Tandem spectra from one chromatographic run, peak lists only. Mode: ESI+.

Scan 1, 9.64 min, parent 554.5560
{(165.0714,76)  (248.2833,91)  (256.2622,118)  (268.3025,157)  (272.2811,72)  (280.2979,266)  (284.2970,198)  (288.3038,85)  (298.2982,94)  (298.3431,100)  (300.2914,100)  (302.3088,72)  (536.5422,999)  (537.4586,91)  (537.5423,259)  (538.5423,120)  (551.6241,157)  (554.5571,544)}

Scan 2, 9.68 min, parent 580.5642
{(95.0894,92)  (143.1456,45)  (182.9974,43)  (268.3002,62)  (280.2986,72)  (298.3103,216)  (299.3163,94)  (300.3144,59)  (316.3240,77)  (562.5573,999)  (563.5659,226)  (580.5683,509)}

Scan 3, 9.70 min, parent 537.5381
{(254.2467,41)  (270.2845,41)  (281.2990,140)  (282.2801,999)  (283.2841,212)  (284.2907,58)  (299.3061,277)  (310.3092,102)  (327.3357,41)  (432.3196,42)  (519.5148,46)  (535.5329,41)  (537.5414,295)}

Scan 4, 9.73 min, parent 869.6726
{(283.2644,28)  (284.2693,26)  (864.7200,5)  (865.6779,6)  (865.7267,13)  (867.0626,8)  (869.6698,999)}

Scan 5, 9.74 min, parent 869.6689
{(137.1362,6)  (256.2347,8)  (283.2623,36)  (284.2635,30)  (312.3050,7)  (865.7153,21)  (866.7038,8)  (869.6674,999)}

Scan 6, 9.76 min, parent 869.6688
{(283.2625,30)  (284.2667,33)  (310.2954,6)  (311.2962,6)  (312.3027,14)  (592.2802,6)  (613.4313,9)  (696.6392,9)  (744.6225,5)  (839.1892,7)  (853.3582,6)  (865.7216,21)  (866.7247,7)  (867.4767,10)  (869.6696,999)}

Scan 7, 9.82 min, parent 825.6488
{(171.1389,9)  (185.2272,6)  (255.2403,14)  (283.2654,48)  (284.2582,7)  (285.2718,12)  (396.2805,9)  (543.3771,7)  (572.3395,7)  (595.1626,10)  (640.7350,10)  (655.6516,7)  (768.7540,7)  (802.9396,7)  (822.7112,21)  (822.7846,7)  (824.0844,7)  (825.6428,999)}

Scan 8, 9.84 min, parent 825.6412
{(282.7940,5)  (283.2669,28)  (284.2668,7)  (374.1876,5)  (821.6902,8)  (822.6818,10)  (825.6418,999)}

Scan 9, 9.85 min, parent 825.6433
{(283.2655,22)  (284.2667,25)  (569.4114,8)  (821.6869,7)  (822.2322,5)  (822.7013,9)  (825.6442,999)}

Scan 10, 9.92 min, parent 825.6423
{(137.1320,8)  (222.8317,7)  (254.2932,8)  (269.2424,6)  (283.2598,40)  (284.2614,25)  (285.2739,6)  (309.2763,12)  (311.2921,6)  (312.2953,10)  (502.3712,6)  (569.1564,6)  (569.4083,6)  (570.4183,6)  (808.6601,7)  (821.6919,19)  (822.6853,14)  (825.6428,999)}

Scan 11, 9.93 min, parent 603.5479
{(98.9856,999)  (116.9974,142)  (267.1724,141)  (600.5547,60)}

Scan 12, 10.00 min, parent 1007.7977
{(283.2653,999)  (284.2684,192)  (311.2966,967)  (312.2994,189)}

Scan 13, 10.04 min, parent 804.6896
{(175.1337,76)  (255.2308,72)  (283.2647,999)  (284.2672,236)  (309.2786,119)  (311.2917,100)  (312.2947,45)  (620.5930,42)  (802.6842,75)  (804.6934,627)}

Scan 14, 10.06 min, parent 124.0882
{(123.0927,137)  (124.0892,999)}

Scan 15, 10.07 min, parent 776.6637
{(255.2307,54)  (283.2656,999)  (284.2685,286)  (311.2964,76)  (776.6672,159)}

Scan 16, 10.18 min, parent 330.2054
{(83.0626,101)  (112.1201,110)  (123.1164,107)  (124.0904,746)  (125.0888,110)  (148.0875,402)  (165.1162,568)  (166.0998,172)  (174.9701,114)  (189.1182,101)  (201.1378,126)  (204.8869,126)  (206.1374,110)  (207.1256,999)  (228.2087,149)  (230.1438,253)  (260.8845,104)  (282.1276,104)}

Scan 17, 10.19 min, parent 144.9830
{(121.9668,999)  (131.9640,114)  (135.9923,107)  (144.9819,100)}

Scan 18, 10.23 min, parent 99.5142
{(74.9383,55)  (87.0029,157)  (88.0057,177)  (96.0127,251)  (96.9666,99)  (97.0100,999)  (98.0115,312)}

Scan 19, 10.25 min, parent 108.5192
{(74.9367,95)  (87.0015,62)  (88.0085,419)  (94.0102,149)  (97.0120,406)  (98.0074,178)  (102.9465,116)  (106.0162,999)}

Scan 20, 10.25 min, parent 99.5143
{(74.9390,165)  (79.0027,85)  (88.0073,204)  (88.0231,68)  (92.9488,62)  (96.0126,190)  (97.0117,999)  (98.0129,213)}

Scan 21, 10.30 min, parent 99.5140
{(78.0015,51)  (87.0060,752)  (88.0065,200)  (96.0109,999)  (97.0111,927)  (98.0090,151)}

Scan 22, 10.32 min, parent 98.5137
{(86.0074,70)  (87.0059,903)  (95.0141,71)  (96.0109,999)  (97.0105,320)}

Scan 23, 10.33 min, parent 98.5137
{(86.0099,119)  (87.0057,999)  (87.0613,47)  (88.0281,84)  (89.0040,56)  (90.9482,47)  (95.0128,131)  (95.9772,40)  (96.0118,647)  (97.0115,352)}

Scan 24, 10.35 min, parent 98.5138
{(84.0081,55)  (86.0069,100)  (87.0059,484)  (88.0071,77)  (88.9519,42)  (90.9498,108)  (95.0118,179)  (96.0115,999)  (97.0098,107)}

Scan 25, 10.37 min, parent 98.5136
{(77.9988,129)  (79.0024,151)  (86.0075,103)  (87.0058,583)  (87.0377,116)  (95.0133,135)  (96.0113,999)  (96.0911,116)  (97.0109,177)}

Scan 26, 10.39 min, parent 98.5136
{(86.0281,66)  (87.0065,554)  (88.9513,72)  (90.9489,66)  (95.0092,90)  (96.0108,999)}

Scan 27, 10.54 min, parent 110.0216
{(86.0094,206)  (87.0056,874)  (90.9504,118)  (95.0145,118)  (96.0107,999)  (97.0130,125)  (99.9501,143)  (104.9678,62)  (105.0112,118)  (105.1279,51)  (106.9937,44)  (107.0223,158)  (110.0230,217)}

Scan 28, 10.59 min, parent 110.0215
{(87.0062,999)  (96.0108,836)  (98.0149,163)  (99.0136,152)  (105.0153,179)}

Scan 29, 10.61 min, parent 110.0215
{(81.0677,87)  (86.0070,404)  (87.0054,999)  (87.0551,96)  (90.9477,93)  (95.0158,168)  (96.0107,813)  (98.0166,206)  (101.0594,44)  (104.0229,195)  (105.0148,93)}

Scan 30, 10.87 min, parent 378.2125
{(74.9533,119)  (121.1031,117)  (140.9947,117)  (164.9986,117)  (179.0497,111)  (203.0694,119)  (240.8639,122)  (283.1216,111)  (318.8237,114)  (331.1729,117)  (333.1657,407)  (334.1696,117)  (335.1678,331)  (336.1705,182)  (337.1870,171)  (342.0230,152)  (353.1760,350)  (355.1961,999)}

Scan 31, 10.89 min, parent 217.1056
{(96.9679,55)  (114.9701,109)  (120.9561,109)  (127.8655,109)  (132.9937,68)  (151.9417,109)  (158.9253,130)  (161.9608,75)  (162.9706,95)  (176.9820,85)  (180.8443,153)  (217.1026,999)}

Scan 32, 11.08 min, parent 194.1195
{(107.0511,95)  (135.0447,976)  (139.9542,108)  (149.9776,72)  (164.9818,93)  (169.9358,75)  (194.1211,999)}

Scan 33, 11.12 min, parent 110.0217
{(78.0013,70)  (86.0072,214)  (86.8871,57)  (87.0069,999)  (88.0073,61)  (90.9052,48)  (90.9505,61)  (95.0158,57)  (96.0101,737)  (98.0148,140)  (99.0153,72)  (104.0194,161)  (105.0161,148)}

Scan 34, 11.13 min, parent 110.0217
{(86.0089,107)  (87.0064,896)  (95.0142,136)  (96.0116,999)  (97.0161,103)  (105.0175,151)}

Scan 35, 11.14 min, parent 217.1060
{(90.9479,150)  (94.9015,60)  (134.9605,159)  (145.0953,83)  (146.9715,70)  (149.9848,54)  (155.9746,108)  (165.0424,99)  (194.9932,86)  (205.9317,64)  (210.8994,73)  (217.1045,999)}

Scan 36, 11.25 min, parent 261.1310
{(113.0353,171)  (125.9613,127)  (173.9888,123)  (194.9364,78)  (201.1676,48)  (208.8800,153)  (218.0094,89)  (226.8989,179)  (261.1323,999)}

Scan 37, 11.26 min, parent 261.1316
{(83.0890,53)  (124.0885,139)  (130.0802,55)  (135.1092,46)  (137.9752,66)  (189.0061,47)  (218.1195,78)  (234.9253,71)  (261.1313,999)}

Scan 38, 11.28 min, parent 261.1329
{(81.0708,651)  (149.9968,674)  (156.1732,999)  (167.1416,628)  (191.1255,651)  (195.9565,534)  (209.1169,743)  (226.8864,651)  (233.9038,372)  (241.9120,604)  (259.0628,813)}

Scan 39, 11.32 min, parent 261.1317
{(113.9646,114)  (136.0899,77)  (136.1125,94)  (141.0937,131)  (147.9118,70)  (165.1667,46)  (187.9292,75)  (213.0317,68)  (214.9366,126)  (218.9365,56)  (222.1723,99)  (237.9496,77)  (238.9517,80)  (259.1136,27)  (261.1310,999)}

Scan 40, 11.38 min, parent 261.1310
{(99.1169,85)  (132.9678,111)  (148.0838,88)  (163.1093,121)  (174.0917,105)  (183.0507,105)  (185.1059,105)  (193.8626,124)  (197.1078,118)  (202.1066,115)  (208.8830,85)  (225.8941,124)  (226.9012,85)  (229.9172,92)  (231.9013,157)  (235.1114,154)  (244.0941,138)  (261.1288,999)}

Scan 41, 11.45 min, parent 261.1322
{(110.0744,130)  (160.0524,166)  (218.0881,69)  (229.1287,101)  (259.1105,69)  (261.1296,999)}

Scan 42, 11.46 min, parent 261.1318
{(123.8979,115)  (123.9934,92)  (125.0863,131)  (188.1159,239)  (259.1084,105)  (261.1339,999)}

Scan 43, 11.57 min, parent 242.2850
{(119.0528,81)  (165.1653,101)  (223.1748,68)  (239.1731,81)  (242.2883,999)}

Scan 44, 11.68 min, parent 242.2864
{(75.0995,56)  (85.1021,154)  (111.9828,38)  (137.0744,103)  (160.0918,89)  (163.0755,60)  (223.1707,51)  (225.0944,78)  (242.2842,999)}

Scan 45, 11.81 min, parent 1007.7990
{(283.2646,999)  (284.2677,157)  (311.2956,954)  (312.2987,216)}

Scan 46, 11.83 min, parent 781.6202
{(124.9968,20)  (133.0856,14)  (157.0976,14)  (172.9275,18)  (184.0742,22)  (258.1226,15)  (264.2674,27)  (283.2661,129)  (284.2659,61)  (309.2857,16)  (323.0971,20)  (429.9576,17)  (520.7350,18)  (527.5751,15)  (777.6799,21)  (778.6486,16)  (779.4995,23)  (781.6183,999)}

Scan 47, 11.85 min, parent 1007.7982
{(283.2655,958)  (284.2680,171)  (311.2972,999)  (312.3006,189)}

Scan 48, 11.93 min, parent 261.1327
{(83.0871,115)  (119.0511,93)  (188.0595,80)  (216.1604,115)  (261.1326,999)}

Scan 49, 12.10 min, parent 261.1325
{(79.0531,116)  (114.1079,152)  (145.1037,95)  (254.8899,54)  (261.1323,999)}

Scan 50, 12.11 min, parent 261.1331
{(87.0509,93)  (203.8822,34)  (211.9505,27)  (221.8926,95)  (226.8981,52)  (261.1309,999)}

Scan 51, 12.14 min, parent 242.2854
{(75.0544,63)  (161.1251,74)  (170.1558,78)  (227.1285,46)  (242.2879,999)}

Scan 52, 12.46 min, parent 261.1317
{(178.9174,61)  (208.8904,117)  (227.0410,61)  (236.8790,64)  (259.1173,87)  (259.2516,70)  (261.1314,999)}

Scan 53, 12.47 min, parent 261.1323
{(142.1587,758)  (199.1681,413)  (205.1380,999)  (259.1172,654)}

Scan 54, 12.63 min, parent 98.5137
{(86.0101,358)  (86.9519,173)  (87.0066,999)  (96.0140,574)}

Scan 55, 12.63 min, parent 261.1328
{(140.1042,111)  (173.1292,83)  (222.1391,86)  (224.8790,111)  (236.8843,152)  (249.9113,90)  (261.1322,999)}

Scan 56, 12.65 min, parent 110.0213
{(86.0089,192)  (87.0059,627)  (90.9504,102)  (94.9585,118)  (95.0627,63)  (96.0114,999)  (105.0185,121)  (106.0196,204)}

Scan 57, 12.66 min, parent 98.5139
{(87.0054,414)  (89.0000,101)  (90.9496,223)  (95.0161,177)  (96.0110,999)}

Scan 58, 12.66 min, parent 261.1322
{(122.0811,183)  (132.9948,124)  (136.0777,143)  (203.0748,121)  (237.8817,121)  (255.9806,44)  (256.8957,132)  (261.1328,999)}

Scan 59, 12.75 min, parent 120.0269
{(77.9349,810)  (78.9338,756)  (78.9860,648)  (86.9488,837)  (96.9489,999)  (97.9527,783)  (103.9543,810)}

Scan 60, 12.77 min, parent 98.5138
{(77.0088,146)  (87.0061,876)  (87.0482,56)  (88.0244,97)  (95.0124,44)  (96.0111,999)  (97.0126,357)}

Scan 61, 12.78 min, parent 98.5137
{(76.9328,50)  (86.0081,87)  (87.0057,609)  (88.0024,206)  (90.9493,92)  (96.0111,999)  (97.0124,208)}

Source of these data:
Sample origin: Homo sapiens
MS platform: maXis
Study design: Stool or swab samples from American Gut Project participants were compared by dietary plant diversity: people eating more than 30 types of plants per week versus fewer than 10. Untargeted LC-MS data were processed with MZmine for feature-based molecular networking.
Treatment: diet with fewer than 10 types of plants
Method: maXis QTOF LC-MS
Title: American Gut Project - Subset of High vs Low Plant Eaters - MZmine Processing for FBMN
